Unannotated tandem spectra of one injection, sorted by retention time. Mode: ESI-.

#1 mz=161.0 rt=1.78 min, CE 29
116.8 (100)
130.9 (11)
100.9 (9)
160.9 (8)
132.9 (7)
142.9 (6)
88.8 (6)
96.8 (5)
112.8 (4)
130.2 (4)
117.9 (2)
58.7 (2)
70.8 (2)
72.8 (2)

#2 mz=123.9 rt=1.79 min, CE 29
61.7 (100)
79.8 (68)
123.9 (22)
79.1 (16)
104.9 (5)
103.9 (3)

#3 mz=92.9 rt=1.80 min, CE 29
92.8 (100)
73.0 (1)

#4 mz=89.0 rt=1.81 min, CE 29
88.8 (100)
74.8 (1)

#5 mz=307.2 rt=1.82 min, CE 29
112.8 (100)
100.8 (98)
118.9 (95)
145.0 (93)
142.9 (67)
127.0 (57)
289.3 (46)
130.9 (39)
160.9 (26)
148.9 (21)
88.8 (14)
179.0 (12)
307.3 (10)
113.8 (10)
288.5 (9)
102.0 (7)
262.1 (7)
130.3 (7)

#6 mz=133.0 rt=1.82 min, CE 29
132.9 (100)
114.8 (3)

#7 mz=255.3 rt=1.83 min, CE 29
255.1 (100)
236.9 (28)
211.1 (26)
233.6 (10)
242.9 (9)
212.1 (7)
236.0 (7)
228.5 (7)
193.1 (7)
210.0 (6)
241.1 (6)
226.3 (6)
170.0 (5)
182.1 (4)
238.0 (4)
239.8 (4)
189.9 (4)
229.8 (3)

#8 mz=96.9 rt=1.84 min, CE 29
96.7 (100)
52.7 (3)

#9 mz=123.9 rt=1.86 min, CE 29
61.8 (100)
79.7 (83)
123.9 (24)
104.9 (6)
103.8 (4)
91.8 (2)

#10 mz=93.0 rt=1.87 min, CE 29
92.8 (100)
73.1 (1)
73.9 (1)

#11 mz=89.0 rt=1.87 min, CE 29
88.8 (100)
88.0 (12)

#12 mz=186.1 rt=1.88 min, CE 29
166.9 (100)
167.9 (72)
124.9 (65)
141.0 (62)
124.0 (55)
147.0 (45)
147.9 (37)
165.6 (33)
92.0 (31)
145.0 (28)
90.8 (22)
92.8 (20)
123.0 (20)
155.0 (19)
168.9 (17)
121.8 (17)
115.9 (15)
142.0 (14)

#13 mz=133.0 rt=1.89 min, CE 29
132.9 (100)
115.0 (2)

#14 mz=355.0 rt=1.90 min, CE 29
311.1 (100)
336.0 (4)
337.2 (2)

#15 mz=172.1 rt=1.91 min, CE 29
172.0 (100)
154.0 (86)
153.1 (52)
73.0 (2)

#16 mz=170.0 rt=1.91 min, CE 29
153.0 (100)
152.0 (67)
169.9 (42)
71.8 (5)
154.0 (3)

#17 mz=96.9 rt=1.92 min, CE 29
96.7 (100)
52.7 (3)

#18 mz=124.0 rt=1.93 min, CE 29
61.8 (100)
79.5 (81)
123.9 (19)
104.9 (6)
103.8 (2)

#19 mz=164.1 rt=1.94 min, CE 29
146.9 (100)
164.0 (77)
71.8 (3)
147.9 (2)

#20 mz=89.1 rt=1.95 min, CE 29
88.7 (100)

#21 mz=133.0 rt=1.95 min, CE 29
133.0 (100)
114.8 (3)

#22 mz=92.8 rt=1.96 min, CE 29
92.8 (100)
73.9 (1)
89.9 (1)

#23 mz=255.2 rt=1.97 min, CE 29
255.3 (100)
237.3 (64)
212.0 (28)
211.1 (25)
235.9 (19)
238.2 (14)
225.1 (12)
236.7 (11)
209.9 (10)
226.3 (9)
194.1 (8)
227.4 (8)
171.1 (8)
241.9 (7)
240.9 (7)
223.9 (6)
230.1 (6)
197.1 (6)

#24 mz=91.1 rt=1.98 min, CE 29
90.9 (100)
88.8 (1)

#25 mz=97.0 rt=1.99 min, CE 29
52.7 (100)

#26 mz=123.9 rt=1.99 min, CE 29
61.8 (100)
79.7 (78)
123.9 (23)
104.9 (6)
78.7 (5)
91.8 (3)
103.6 (2)

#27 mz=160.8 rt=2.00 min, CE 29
116.8 (100)
131.0 (16)
161.1 (10)
100.8 (6)
88.8 (6)
96.8 (6)
132.9 (6)
112.9 (5)
142.9 (5)
147.0 (2)
58.7 (2)
99.0 (2)
130.0 (2)
129.0 (2)
84.9 (2)

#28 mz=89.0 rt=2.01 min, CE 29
88.7 (100)
74.9 (1)
70.9 (1)

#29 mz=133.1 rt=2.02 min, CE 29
132.9 (100)
114.9 (2)

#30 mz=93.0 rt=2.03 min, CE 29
92.8 (100)
90.9 (1)

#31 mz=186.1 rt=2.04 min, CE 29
124.9 (100)
186.1 (9)
166.9 (9)
126.0 (8)
124.3 (8)
167.9 (6)
169.0 (5)
140.9 (4)
147.1 (4)
148.0 (3)
165.9 (3)
122.7 (3)
91.9 (2)

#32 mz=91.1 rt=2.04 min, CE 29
90.7 (100)
72.9 (1)

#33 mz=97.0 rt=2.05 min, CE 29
96.6 (100)
52.8 (4)

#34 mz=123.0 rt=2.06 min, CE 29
122.9 (100)
103.9 (6)
59.8 (6)
79.7 (5)
77.7 (5)
61.8 (5)
104.9 (4)
92.1 (1)
93.9 (1)
108.0 (1)

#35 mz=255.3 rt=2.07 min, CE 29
255.3 (100)
237.1 (51)
211.1 (24)
235.8 (13)
245.2 (12)
212.1 (12)
142.1 (11)
209.6 (11)
232.0 (9)
130.9 (7)
241.9 (7)
197.1 (6)
192.1 (6)
88.9 (6)
229.0 (6)
193.9 (6)
238.2 (5)
240.9 (5)

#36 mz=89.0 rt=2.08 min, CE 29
88.7 (100)
59.0 (1)
61.0 (1)

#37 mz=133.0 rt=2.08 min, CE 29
132.8 (100)
114.9 (3)

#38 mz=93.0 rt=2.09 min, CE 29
92.9 (100)
73.8 (1)

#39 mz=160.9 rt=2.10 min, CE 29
116.8 (100)
130.9 (20)
161.0 (15)
132.9 (8)
143.0 (5)
100.9 (4)
88.7 (4)
58.8 (4)
96.8 (4)
84.9 (3)
112.8 (3)
70.6 (3)
117.8 (3)
130.0 (2)

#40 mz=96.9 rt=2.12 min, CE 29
96.6 (100)
52.7 (3)

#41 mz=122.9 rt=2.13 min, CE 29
122.9 (100)
103.7 (11)
77.8 (8)
104.9 (8)
58.8 (3)
59.7 (3)
90.9 (1)

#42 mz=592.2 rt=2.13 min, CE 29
356.1 (100)
191.0 (58)
466.1 (36)
313.1 (28)
400.2 (27)
574.2 (23)
418.2 (21)
548.2 (16)
517.3 (15)
357.1 (13)
575.2 (13)
573.6 (10)
292.1 (10)
448.3 (10)
384.0 (9)
192.0 (9)
467.3 (6)
328.1 (6)

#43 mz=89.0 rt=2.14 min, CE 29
88.7 (100)
74.9 (1)
59.0 (1)

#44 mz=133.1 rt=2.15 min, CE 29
132.9 (100)
114.9 (3)

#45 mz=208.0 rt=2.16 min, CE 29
164.0 (100)
119.8 (21)
120.9 (9)
145.9 (9)
163.4 (6)
190.0 (6)
144.9 (4)
189.1 (4)
118.9 (4)
165.1 (2)

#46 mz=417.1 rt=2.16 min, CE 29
207.9 (100)

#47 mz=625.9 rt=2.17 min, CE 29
415.2 (100)
416.1 (80)
414.2 (39)
417.0 (26)
606.4 (10)
207.9 (8)
607.2 (7)
339.5 (7)
520.8 (7)
609.1 (7)
581.5 (5)
511.5 (4)
514.5 (4)
405.2 (4)
582.2 (4)
412.2 (3)
500.9 (3)
207.0 (3)

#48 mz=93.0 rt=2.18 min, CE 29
92.7 (100)
91.8 (13)

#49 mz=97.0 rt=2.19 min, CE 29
96.7 (100)
52.7 (4)

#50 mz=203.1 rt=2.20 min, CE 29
158.9 (100)
115.8 (27)
141.9 (10)
185.9 (9)
160.0 (9)
173.0 (3)
117.0 (2)

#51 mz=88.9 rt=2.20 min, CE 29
88.8 (100)
70.9 (1)

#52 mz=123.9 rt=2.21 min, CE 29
61.6 (100)
79.7 (53)
123.9 (33)
79.1 (19)
104.8 (8)
103.9 (5)
90.8 (3)
91.8 (2)

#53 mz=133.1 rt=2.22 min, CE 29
132.9 (100)
114.8 (3)

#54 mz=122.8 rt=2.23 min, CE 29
122.8 (100)
59.8 (6)
104.9 (6)
77.8 (5)
90.7 (4)
93.6 (4)
89.8 (2)
103.9 (2)
108.0 (2)
95.0 (2)

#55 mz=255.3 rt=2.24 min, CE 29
237.2 (100)
211.1 (74)
242.2 (45)
238.3 (42)
236.1 (27)
210.0 (24)
194.2 (16)
232.1 (15)
241.2 (14)
227.0 (13)
193.1 (13)
222.9 (12)
239.1 (11)
248.9 (11)
191.9 (10)
234.8 (9)
137.0 (8)
212.3 (8)

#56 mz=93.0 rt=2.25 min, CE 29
92.8 (100)
73.9 (1)
72.9 (1)
60.9 (1)

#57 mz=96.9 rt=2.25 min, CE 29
96.6 (100)
52.7 (3)

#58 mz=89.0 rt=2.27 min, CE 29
88.7 (100)
74.9 (1)
59.0 (1)

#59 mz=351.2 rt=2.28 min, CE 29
249.0 (100)
333.0 (44)
112.8 (29)
231.1 (11)
178.9 (11)
250.1 (10)
174.9 (10)
267.2 (7)
334.2 (5)
291.1 (5)
193.1 (3)
100.9 (3)
205.0 (2)

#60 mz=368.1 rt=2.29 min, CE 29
179.0 (100)
350.1 (87)
250.6 (9)
192.9 (6)
143.0 (4)
160.9 (3)
194.0 (2)
118.8 (2)
112.8 (2)

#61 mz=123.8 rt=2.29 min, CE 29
61.7 (100)
79.7 (62)
123.8 (31)
79.0 (9)
105.0 (7)
104.1 (4)
91.7 (4)
59.8 (3)

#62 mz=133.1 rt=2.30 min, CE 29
132.9 (100)
114.9 (4)
88.9 (1)

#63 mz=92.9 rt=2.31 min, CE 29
92.8 (100)
91.8 (17)

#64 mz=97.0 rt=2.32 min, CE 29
96.8 (100)
52.7 (2)

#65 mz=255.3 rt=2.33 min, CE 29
211.0 (100)
255.4 (96)
237.2 (56)
212.1 (27)
224.9 (17)
243.0 (11)
238.2 (11)
235.9 (10)
241.1 (9)
229.0 (9)
249.0 (8)
177.2 (8)
193.1 (8)
165.6 (6)
156.9 (5)
140.9 (5)
196.0 (5)
234.3 (5)

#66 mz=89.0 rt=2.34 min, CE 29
88.8 (100)
88.0 (11)

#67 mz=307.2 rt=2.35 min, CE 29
145.0 (100)
146.0 (6)
100.8 (4)
112.8 (4)
187.0 (3)
160.7 (3)
98.9 (2)
142.9 (2)

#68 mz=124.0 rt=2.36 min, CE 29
61.7 (100)
79.7 (67)
123.9 (19)
79.0 (12)
104.9 (8)
91.8 (2)

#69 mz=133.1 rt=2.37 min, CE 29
132.9 (100)
114.8 (3)
88.8 (1)
101.0 (1)

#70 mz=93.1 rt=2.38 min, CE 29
92.8 (100)
91.8 (10)

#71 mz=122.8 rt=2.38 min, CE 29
122.8 (100)
77.9 (4)
58.8 (4)
103.9 (3)
93.9 (2)
107.9 (2)
91.7 (2)
105.1 (1)
102.0 (1)

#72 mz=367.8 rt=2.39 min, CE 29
350.3 (100)
349.6 (24)
178.9 (11)
307.1 (6)
306.2 (5)
293.3 (3)
323.3 (2)

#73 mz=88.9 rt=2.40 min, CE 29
88.8 (100)
59.0 (1)
75.9 (1)

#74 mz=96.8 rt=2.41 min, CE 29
96.7 (100)
52.6 (3)
66.9 (1)

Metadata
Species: Nicotiana tabacum
This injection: strain: White Burley; method: LC-MS negative ion mode, Thermo LTQ; material: leaf
Study: M-CMV infected Nicotiana tabacum
